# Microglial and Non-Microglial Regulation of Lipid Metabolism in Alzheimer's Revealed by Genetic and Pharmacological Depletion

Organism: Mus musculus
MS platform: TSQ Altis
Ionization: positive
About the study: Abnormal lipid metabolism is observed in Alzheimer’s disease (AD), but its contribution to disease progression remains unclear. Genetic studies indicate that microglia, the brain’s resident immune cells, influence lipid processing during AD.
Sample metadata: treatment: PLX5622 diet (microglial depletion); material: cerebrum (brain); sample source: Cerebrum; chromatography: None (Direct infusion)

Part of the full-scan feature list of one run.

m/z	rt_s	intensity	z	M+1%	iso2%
886.3	4	2.5e5	-	-	-
924.3	4	2.3e5	-	-	-
957.2	5	2.5e5	-	-	-
979.3	6	2.2e5	-	-	-
662.9	7	3.0e5	-	-	-
989.9	7	2.5e5	-	-	-
898.1	8	2.9e5	-	-	-
935.8	8	2.2e5	-	-	-
730.2	11	4.2e5	-	-	-
616.5	11	2.4e5	-	-	-
982.0	11	2.3e5	-	-	-
824.2	12	4.0e5	-	-	-
853.8	12	3.1e5	-	-	-
728.8	12	2.7e5	-	-	-
750.1	13	6.5e5	-	-	-
633.1	13	3.1e5	1	55	-
913.0	13	2.9e5	-	-	-
977.8	13	2.8e5	-	-	-
938.0	13	2.5e5	-	-	-
649.5	13	2.2e5	-	-	-
869.3	17	3.5e5	-	-	-
930.0	17	2.2e5	-	-	-
992.0	18	2.3e5	-	-	-
863.2	19	2.6e5	-	-	-
956.3	19	2.2e5	-	-	-
936.9	19	2.2e5	-	-	-
878.4	20	2.9e5	-	-	-
688.2	20	2.9e5	-	-	-
857.0	20	2.9e5	-	-	-
643.5	21	2.4e5	-	-	-
991.2	21	2.4e5	-	-	-
990.0	21	2.2e5	-	-	-
551.3	22	2.7e5	-	-	-
667.3	22	2.6e5	-	-	-
647.2	22	2.5e5	-	-	-
894.8	22	2.4e5	-	-	-
946.6	22	2.3e5	-	-	-
918.3	22	2.3e5	-	-	-
728.4	23	3.3e5	-	-	-
827.2	23	3.2e5	-	-	-
